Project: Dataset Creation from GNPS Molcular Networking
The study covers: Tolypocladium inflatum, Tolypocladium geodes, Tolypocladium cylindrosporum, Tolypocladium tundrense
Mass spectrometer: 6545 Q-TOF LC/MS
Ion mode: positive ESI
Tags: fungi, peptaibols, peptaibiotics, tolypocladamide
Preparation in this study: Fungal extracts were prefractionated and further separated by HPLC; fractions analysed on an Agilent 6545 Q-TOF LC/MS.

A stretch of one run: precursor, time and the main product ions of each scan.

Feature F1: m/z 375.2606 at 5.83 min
116.0922,0.05 174.1086,0.19 268.0998,0.04 314.1023,0.07 332.8453,0.09 356.9755,0.27 375.2616,1.00

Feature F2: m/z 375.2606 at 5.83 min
79.0187,0.92 79.0400,0.03 81.0709,0.36 83.0839,0.11 93.0673,1.00 171.1031,0.42 188.9125,0.10 211.1099,0.37 375.2598,0.94

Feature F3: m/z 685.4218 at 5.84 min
340.1429,0.08 425.2516,0.05 445.2802,0.11 565.2957,0.09 576.2554,0.15 606.3410,0.06 642.0551,0.06 642.3545,0.04 648.3992,0.09 650.9598,0.20 656.9247,0.04 657.9269,0.09 667.4133,0.03 679.9142,0.04 685.4246,1.00

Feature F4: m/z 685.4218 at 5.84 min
86.0943,0.17 110.0694,0.17 112.0756,0.50 143.1152,0.13 246.1106,0.11 260.1292,0.13 273.1065,0.11 315.1832,0.21 337.1445,0.15 346.2083,0.25 396.1848,0.12 445.2776,0.19 487.2865,0.13 556.4025,0.12 641.9142,0.15 668.3234,0.16 677.4621,0.22 685.4217,1.00

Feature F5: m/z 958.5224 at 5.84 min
281.9772,0.09 533.5541,0.07 609.7071,0.08 855.4476,0.04 871.4637,0.03 873.4205,0.18 875.4134,0.06 875.4435,0.04 895.9743,0.08 948.4290,0.05 958.5269,1.00

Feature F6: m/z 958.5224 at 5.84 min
55.0182,0.51 143.1160,0.27 264.0131,0.34 320.0993,0.31 415.2702,0.23 463.2968,0.26 475.2775,0.53 476.2864,0.26 486.4426,0.50 855.4713,1.00 856.4559,0.23 857.4611,0.22 871.4639,0.81 872.4579,0.83 873.4319,0.29 899.4597,0.22 900.4875,0.22 958.5242,0.26

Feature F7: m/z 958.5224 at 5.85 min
70.0668,0.48 171.1169,1.00 221.0863,0.92 223.1046,0.79 324.1185,0.68 339.1570,0.45 394.1747,0.30 407.1486,0.64 502.2729,0.70 729.4249,0.27 855.4608,0.77 856.4622,0.44 871.3969,0.27 871.4615,0.75 872.4612,0.38 873.4608,0.28 874.4241,0.26 882.0500,0.24

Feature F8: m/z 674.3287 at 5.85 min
103.0890,0.03 133.0868,0.03 177.1088,0.08 281.1658,0.01 464.1936,0.10 511.2384,0.04 518.2085,0.05 558.8677,0.03 604.2401,0.01 640.3129,0.03 656.8798,0.04 659.2092,0.06 660.3755,0.02 674.3292,1.00

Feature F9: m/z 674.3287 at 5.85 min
58.0641,0.36 83.0473,0.23 102.0894,0.15 112.0749,0.14 140.0691,1.00 186.0974,0.10 198.0722,0.27 199.1783,0.25 222.1496,0.15 225.1073,0.15 245.1156,0.29 262.0798,0.12 338.7824,0.17 417.2711,0.11 459.2475,0.18 529.3015,0.26 573.3292,0.50 604.3665,0.22

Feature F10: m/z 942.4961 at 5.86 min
207.0750,0.11 436.3008,0.04 520.2822,0.02 821.4208,0.02 822.4553,0.02 828.4762,0.02 839.4244,0.08 840.7737,0.02 855.4312,0.07 856.4163,0.14 857.4402,0.01 858.6014,0.02 883.4200,0.03 898.5126,0.08 906.8577,0.09 926.4974,0.13 928.6134,0.02 942.4963,1.00

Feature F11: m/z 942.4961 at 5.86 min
137.0205,0.46 218.0460,0.70 225.1202,0.44 247.1491,0.51 262.0352,0.65 320.1051,0.41 344.1898,0.94 345.1937,1.00 348.1307,0.52 362.1443,0.55 387.2009,0.43 388.2076,0.46 417.2385,0.53 512.1819,0.49 599.3785,0.41 701.4317,0.40 857.4453,0.72 883.4103,0.40

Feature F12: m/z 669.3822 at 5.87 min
113.0585,0.16 131.0689,0.25 212.1041,0.05 365.1393,0.09 429.2663,0.03 500.2726,0.14 516.9024,0.07 516.9261,0.03 517.2817,0.02 587.3660,0.02 625.3608,0.03 631.3304,0.04 643.4118,0.06 652.3366,0.04 653.4197,0.02 654.3613,0.23 655.9217,0.18 669.3800,1.00

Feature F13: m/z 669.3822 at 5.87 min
58.0668,0.24 81.0198,0.27 86.0595,0.51 87.0985,0.20 111.0780,0.33 114.0805,0.30 142.1316,0.22 188.1060,0.22 225.1273,0.20 230.1236,0.32 281.1502,0.22 350.7142,0.21 412.2818,0.24 443.2265,0.31 541.3259,0.22 575.2351,0.23 650.3204,0.50 669.3796,1.00

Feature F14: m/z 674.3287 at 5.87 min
115.0840,0.10 155.0683,0.04 177.1084,0.11 200.1378,0.04 212.1038,0.02 393.1616,0.03 491.2214,0.08 518.2306,0.02 528.2243,0.01 578.2983,0.01 582.1655,0.01 588.3023,0.02 604.2207,0.02 609.2881,0.02 632.3368,0.01 639.9703,0.04 644.4096,0.09 674.3282,1.00

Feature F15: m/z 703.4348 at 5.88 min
480.1772,0.09 606.2811,0.01 620.8816,0.08 643.3577,0.05 646.8815,0.08 660.2953,0.04 666.4317,0.03 675.1663,0.05 681.4444,0.09 685.4199,0.21 686.4210,0.16 688.3141,0.05 703.4357,1.00

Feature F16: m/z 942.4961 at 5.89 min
313.1803,0.02 340.2823,0.04 359.2102,0.03 436.3013,0.06 437.2966,0.02 459.2525,0.04 521.2772,0.03 599.3789,0.02 633.3693,0.02 729.8751,0.01 839.4214,0.02 855.4297,0.07 856.4258,0.04 887.0801,0.01 893.5020,0.01 899.5017,0.01 915.0986,0.03 942.4951,1.00

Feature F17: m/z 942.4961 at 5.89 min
191.9963,0.13 262.0396,0.23 320.1022,0.18 321.1102,0.12 344.1939,0.38 387.2040,0.18 404.2356,0.12 431.1956,0.18 433.2102,0.23 446.2143,0.16 474.2734,0.35 475.2781,0.14 520.2780,0.34 839.4388,0.15 855.4257,1.00 856.4291,0.40 857.4417,0.21 942.4897,0.14

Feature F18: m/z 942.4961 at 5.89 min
191.9950,0.19 218.0726,0.45 219.0741,0.22 237.0824,0.36 262.0354,0.34 336.0931,0.23 344.1929,1.00 345.1942,0.28 387.2071,0.80 431.2038,0.23 433.2024,0.19 471.3201,0.33 474.2713,0.26 493.2189,0.25 599.3742,0.25 855.4312,0.27 856.4276,0.33 858.4403,0.23

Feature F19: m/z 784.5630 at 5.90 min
102.0897,0.13 328.2257,0.04 349.1680,0.07 369.2538,0.04 382.3016,0.13 667.9970,0.09 766.3708,0.01 767.4071,0.10 769.4341,0.11 784.5611,1.00

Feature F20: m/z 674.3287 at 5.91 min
87.0786,0.28 185.0964,0.08 253.1522,0.33 532.3128,0.33 588.3441,0.18 631.1968,0.11 649.4197,0.07 651.4264,0.17 656.3546,0.10 657.4071,0.05 659.3313,0.06 674.3308,1.00

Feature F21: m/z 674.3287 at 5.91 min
58.0647,0.50 111.0803,0.22 174.1577,0.39 235.1447,0.16 249.1195,0.20 253.1052,0.46 255.1092,0.27 271.1131,0.28 295.1943,0.27 311.6997,0.29 327.1365,0.22 366.1017,0.31 367.2146,0.24 409.1638,0.21 592.3129,0.16 658.3355,0.58 659.3208,0.31 674.3286,1.00

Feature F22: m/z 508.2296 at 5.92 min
207.0642,0.02 231.1529,0.16 304.3436,0.05 327.1880,0.15 356.2421,0.08 491.2213,0.05 499.4812,0.02 504.9242,0.02 508.2291,1.00

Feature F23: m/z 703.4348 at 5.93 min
112.0740,0.11 245.1204,0.04 265.0973,0.08 337.2313,0.07 339.1129,0.08 339.1628,0.06 447.2289,0.11 519.2485,0.06 592.2621,0.08 642.9288,0.06 651.9252,0.15 680.2079,0.04 685.4164,0.09 688.3602,0.10 689.3340,0.06 693.8939,0.05 698.0012,0.04 703.4331,1.00

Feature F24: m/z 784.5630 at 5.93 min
166.9155,0.15 187.1415,0.25 206.0743,0.23 210.1550,0.23 219.1226,0.22 283.2055,0.40 344.2648,0.31 397.2752,0.21 441.3058,0.33 498.3627,0.30 509.3447,0.16 526.6982,0.15 569.4120,0.13 593.4041,0.35 690.2233,0.18 712.5028,0.12 720.3508,0.20 784.5659,1.00

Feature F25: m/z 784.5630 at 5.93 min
100.0736,0.17 102.0902,0.37 112.0751,0.53 113.0787,0.23 129.1007,0.19 174.1621,0.14 186.0866,0.29 187.1445,1.00 194.1496,0.16 199.1401,0.20 215.1377,0.93 216.1077,0.21 228.1781,0.13 238.1785,0.15 256.1623,0.20 312.2203,0.12 551.4783,0.21 602.2748,0.18

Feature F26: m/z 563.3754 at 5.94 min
133.0863,0.06 169.0954,0.01 180.1378,0.03 184.0704,0.07 186.1060,0.14 361.1257,0.04 363.1876,0.03 542.1630,0.01 547.3204,0.02 555.8297,0.04 563.3726,1.00

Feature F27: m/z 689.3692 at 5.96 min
57.0339,0.67 84.0802,0.70 86.0603,0.96 86.0958,0.51 145.1008,0.96 148.0039,0.78 162.0224,0.55 192.9995,0.51 215.1378,0.65 238.0899,0.52 242.0578,0.60 285.0659,1.00 379.1916,0.94 434.2732,0.54 445.2166,0.55 445.2826,0.90 461.2709,0.61 462.2701,0.67

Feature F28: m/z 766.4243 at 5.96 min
262.0744,0.04 437.2595,0.01 611.4491,0.03 653.3857,0.04 669.4481,0.11 708.9163,0.01 721.3109,0.06 731.3970,0.03 748.9200,0.08 763.9465,0.05 766.4235,1.00

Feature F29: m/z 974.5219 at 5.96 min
399.2129,0.06 478.2511,0.02 521.2817,0.09 871.4587,0.04 887.4415,0.06 888.4368,0.05 906.9590,0.01 964.6692,0.06 968.5686,0.04 970.3608,0.03 974.5219,1.00

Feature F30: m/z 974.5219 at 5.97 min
191.9995,0.12 399.1994,0.18 400.2400,0.14 431.1915,0.21 433.2090,0.41 474.2658,0.25 478.2442,0.26 521.2730,0.14 523.2334,0.56 567.2100,0.27 631.4025,0.12 632.0115,0.12 685.2838,0.23 861.3865,0.11 871.4382,0.15 887.4528,1.00 888.4512,0.40 889.4529,0.33

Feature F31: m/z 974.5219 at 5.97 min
194.0763,1.00 251.0997,0.92 262.0348,0.75 268.1238,0.77 294.1053,0.74 306.0279,0.82 337.1452,0.78 374.1595,0.63 377.2238,0.62 387.2053,0.70 393.1755,0.66 420.9633,0.74 431.2021,0.69 472.9129,0.84 477.2292,0.94 520.1911,0.59 643.2982,0.71 888.4594,0.73

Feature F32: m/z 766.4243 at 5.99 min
86.0587,0.13 137.0595,0.11 146.0609,0.08 155.1045,0.15 170.1093,0.10 214.1184,0.29 228.1357,0.12 230.1262,0.26 386.2109,0.13 467.2366,0.15 480.3125,0.09 583.3218,0.09 664.3426,0.15 731.4684,0.18 734.3974,0.23 735.4039,0.08 751.2563,0.09 766.4246,1.00

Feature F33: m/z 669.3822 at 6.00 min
87.0422,0.01 160.1117,0.01 187.0929,0.01 232.0366,0.01 387.2448,0.01 506.2703,0.01 522.3289,0.01 534.2784,0.01 541.3222,0.01 542.3253,0.01 546.2145,0.01 562.2771,0.01 580.2896,0.01 596.7025,0.01 624.3581,0.01 652.3491,0.02 662.4401,0.01 669.3828,1.00

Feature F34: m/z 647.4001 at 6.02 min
155.0833,0.18 217.1920,0.21 232.1299,0.37 250.1607,0.17 284.1407,0.17 291.2358,0.18 293.2343,0.25 301.1500,0.18 347.2581,0.17 451.2144,0.25 476.2921,0.13 546.3451,0.17 588.3538,0.12 630.0310,0.12 630.2948,0.18 631.3685,0.28 632.3820,0.15 647.3995,1.00

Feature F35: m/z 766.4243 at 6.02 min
107.9655,0.05 176.1120,0.03 383.1293,0.07 442.2294,0.05 674.2448,0.09 675.3063,0.17 702.4518,0.04 710.1469,0.05 714.3462,0.01 716.1127,0.25 731.3807,0.10 739.3785,0.02 739.9290,0.20 740.5223,0.04 766.4254,1.00

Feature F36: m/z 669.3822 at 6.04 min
127.1222,0.01 159.0771,0.03 161.1131,0.02 223.1312,0.02 232.1234,0.03 289.1121,0.03 413.1847,0.03 422.2273,0.03 565.3024,0.02 570.3046,0.01 595.2957,0.01 634.3397,0.02 636.3445,0.03 651.3364,0.02 652.3434,0.08 654.3657,0.03 662.9329,0.02 669.3820,1.00

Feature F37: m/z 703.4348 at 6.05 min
333.1631,0.06 392.2151,0.06 446.2137,0.04 489.2278,0.05 500.2266,0.04 528.8332,0.04 559.2210,0.04 597.6278,0.03 604.3745,0.04 669.3899,0.09 671.4143,0.04 683.8342,0.07 685.4163,0.14 685.8268,0.05 686.4275,0.19 687.4285,0.13 695.4696,0.03 703.4365,1.00

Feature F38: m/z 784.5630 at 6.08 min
131.0782,0.03 174.1620,0.15 286.0087,0.15 312.2390,0.03 328.2195,0.19 332.7744,0.11 441.3090,0.09 480.3181,0.18 489.2203,0.17 492.2291,0.11 527.3641,0.26 705.0402,0.04 719.4004,0.20 736.4517,0.06 776.3603,0.15 784.5655,1.00

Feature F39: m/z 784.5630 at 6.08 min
86.0935,0.53 102.0897,0.67 137.0654,0.37 215.1365,1.00 264.1546,0.23 300.1927,0.21 328.2225,0.44 397.2863,0.20 398.2504,0.18 441.3016,0.33 455.7877,0.19 498.3170,0.20 526.3559,0.32 527.3560,0.35 641.1932,0.26 702.4164,0.21 734.4420,0.49 784.5660,0.72

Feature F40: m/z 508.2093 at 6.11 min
58.0649,0.15 115.0759,0.08 118.0836,0.13 363.2486,0.14 423.2492,0.08 436.3275,0.04 466.3208,0.04 502.7532,0.05 508.2075,1.00

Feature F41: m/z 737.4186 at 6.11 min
187.0638,0.07 195.1196,0.49 562.2412,0.08 569.3000,0.09 693.0985,0.16 719.4020,0.34 720.4079,0.32 728.9639,0.19 730.4681,0.11 737.4186,1.00

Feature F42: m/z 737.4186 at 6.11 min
102.0907,0.56 127.1217,0.33 194.1504,0.30 247.1392,0.28 252.1178,0.51 253.1030,0.61 254.0979,0.37 280.0989,0.52 303.9642,0.55 337.1038,0.40 365.1851,0.59 368.1869,0.84 374.1988,0.40 445.2755,1.00 446.2586,0.43 694.3346,0.27 719.4020,0.42 720.4188,0.54

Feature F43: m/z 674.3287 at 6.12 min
86.0587,0.01 115.0871,0.01 135.0411,0.02 172.0753,0.01 173.1172,0.01 194.1499,0.03 253.1012,0.01 292.2210,0.01 410.1628,0.01 413.4496,0.03 556.2592,0.02 602.3795,0.02 637.9323,0.02 645.4163,0.01 656.3143,0.02 665.8986,0.02 667.9474,0.01 674.3293,1.00

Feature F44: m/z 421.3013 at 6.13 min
86.0608,0.08 112.0730,0.07 209.1337,0.03 213.1073,0.07 217.0771,0.01 293.1901,0.02 404.1801,0.02 421.3029,1.00

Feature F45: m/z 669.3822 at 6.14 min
91.0535,0.18 106.0640,0.39 204.1381,0.12 318.1812,0.37 337.2329,0.23 517.3054,0.17 587.3033,0.39 600.4511,0.12 625.2515,0.13 627.8680,0.12 634.9175,0.16 652.3481,0.29 653.3581,0.26 654.3616,0.25 655.3574,0.11 663.9378,0.34 667.0633,0.12 669.3824,1.00

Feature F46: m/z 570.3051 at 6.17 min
71.0484,1.00 148.1141,0.65 160.1129,0.81 162.0537,0.47 188.1067,0.81 196.1131,0.41 199.1823,0.61 214.1138,0.46 218.1180,0.54 227.1025,0.39 243.1012,0.64 294.2152,0.42 297.1411,0.42 305.1692,0.33 334.2336,0.31 404.1997,0.45 448.2430,0.32 470.0504,0.45

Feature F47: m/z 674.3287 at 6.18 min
115.0733,0.01 124.0808,0.01 127.0868,0.01 252.0959,0.02 253.1041,0.01 275.1967,0.01 359.1805,0.01 444.2126,0.01 544.3500,0.01 556.2593,0.01 574.2781,0.01 592.2951,0.01 593.2938,0.01 600.2809,0.01 656.3154,0.02 658.3342,0.01 666.4572,0.01 674.3289,1.00

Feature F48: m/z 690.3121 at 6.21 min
115.0843,0.06 171.1122,0.04 429.2176,0.04 488.8135,0.03 557.3168,0.07 583.3250,0.06 593.3628,0.04 606.3060,0.04 621.9255,0.08 646.4246,0.04 649.4327,0.03 654.4216,0.03 658.2991,0.06 660.2906,0.04 664.8353,0.04 670.4610,0.03 671.9814,0.04 690.3155,1.00

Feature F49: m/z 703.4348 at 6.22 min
92.9801,0.11 177.1140,0.04 445.2819,0.02 543.2414,0.08 544.2379,0.04 565.2387,0.08 618.2514,0.04 643.1985,0.02 660.3132,0.02 685.4276,0.21 687.3920,0.03 687.5651,0.01 687.6835,0.02 693.3314,0.02 703.4373,1.00

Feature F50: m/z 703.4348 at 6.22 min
58.0656,0.37 84.0788,0.12 112.0751,0.09 113.0871,0.10 126.0501,0.13 271.1126,0.16 279.1300,0.17 370.7389,0.08 393.1757,0.10 404.2644,0.18 421.2593,0.09 421.7558,0.18 475.3288,0.10 483.7558,0.15 588.3361,0.11 685.4208,1.00 686.4264,0.23 703.4352,0.51

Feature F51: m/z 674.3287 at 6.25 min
185.0972,0.15 215.0853,0.04 228.0780,0.04 230.0988,0.04 253.1014,0.05 365.1038,0.05 445.2093,0.04 519.2363,0.05 570.4283,0.05 604.8961,0.03 630.4289,0.08 631.4363,0.03 644.9298,0.04 654.9205,0.05 656.3121,0.08 666.4009,0.04 668.4047,0.07 674.3278,1.00

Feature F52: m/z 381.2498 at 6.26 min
142.0244,0.76 143.1153,1.00 176.1536,0.17 187.0163,0.22 197.1393,0.38 241.1923,0.73 280.1341,0.18 285.8054,0.08 306.7304,0.62 309.1335,0.04 309.2502,0.14 317.9890,0.22 323.2408,0.37 325.2483,0.17 337.2528,0.11 359.1275,0.21

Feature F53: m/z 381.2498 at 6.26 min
55.0560,0.37 96.9967,0.05 98.9884,0.06 145.1010,0.39 195.1147,1.00 211.0626,0.20 308.1016,0.75

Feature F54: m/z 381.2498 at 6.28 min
123.0805,0.16 142.0283,0.48 203.8794,0.19 321.2070,0.48 323.2467,0.05 363.1294,0.23 363.2695,0.25 365.2751,0.21 381.2477,1.00

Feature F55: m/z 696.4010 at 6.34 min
152.1073,0.09 247.1492,0.26 249.1632,0.07 250.0796,0.12 251.0674,0.10 292.1319,0.21 352.2204,0.15 451.2912,0.46 571.4337,0.12 609.3301,0.11 610.3327,0.16 629.3778,0.15 653.9396,0.16 670.4156,0.08 677.4733,0.17 677.9860,0.15 690.4634,0.08 696.3996,1.00

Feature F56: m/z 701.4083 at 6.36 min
175.1175,0.03 186.0875,0.05 214.1279,0.01 235.0902,0.02 313.2326,0.02 337.1469,0.04 393.1671,0.02 450.2304,0.02 503.2637,0.03 573.3538,0.04 619.7945,0.02 639.4155,0.02 649.9168,0.03 652.4069,0.04 660.3581,0.04 685.4213,0.05 694.4316,0.06 701.4075,1.00

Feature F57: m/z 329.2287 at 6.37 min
70.0645,0.99 82.0656,0.46 106.0741,0.31 126.1255,0.78 130.0637,1.00 140.8707,0.39 148.1087,0.96

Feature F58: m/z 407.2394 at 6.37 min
81.0333,0.16 86.0732,0.01 172.0956,0.08 185.1017,0.05 187.1452,0.04 269.1363,0.01 270.1633,0.10 274.8343,0.07 322.1786,0.04 347.2718,0.08 349.1258,0.08 349.9346,0.02 392.2180,0.02 407.2395,1.00

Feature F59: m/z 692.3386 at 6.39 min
144.0789,0.08 189.1339,0.04 260.1617,0.06 516.3118,0.04 622.2707,0.04 655.9160,0.02 658.9626,0.04 663.2537,0.02 670.9838,0.01 674.3174,0.01 674.4628,0.01 683.4641,0.01 683.9446,0.02 686.4712,0.04 692.3382,1.00

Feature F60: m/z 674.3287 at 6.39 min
115.0855,0.04 124.0779,0.07 253.1014,0.03 273.1716,0.02 451.3598,0.04 575.6954,0.06 581.3522,0.02 585.0026,0.03 622.4058,0.02 636.4317,0.05 648.3580,0.02 648.3944,0.05 655.4373,0.03 658.3221,0.03 659.3388,0.03 665.9511,0.03 671.1094,0.03 674.3290,1.00
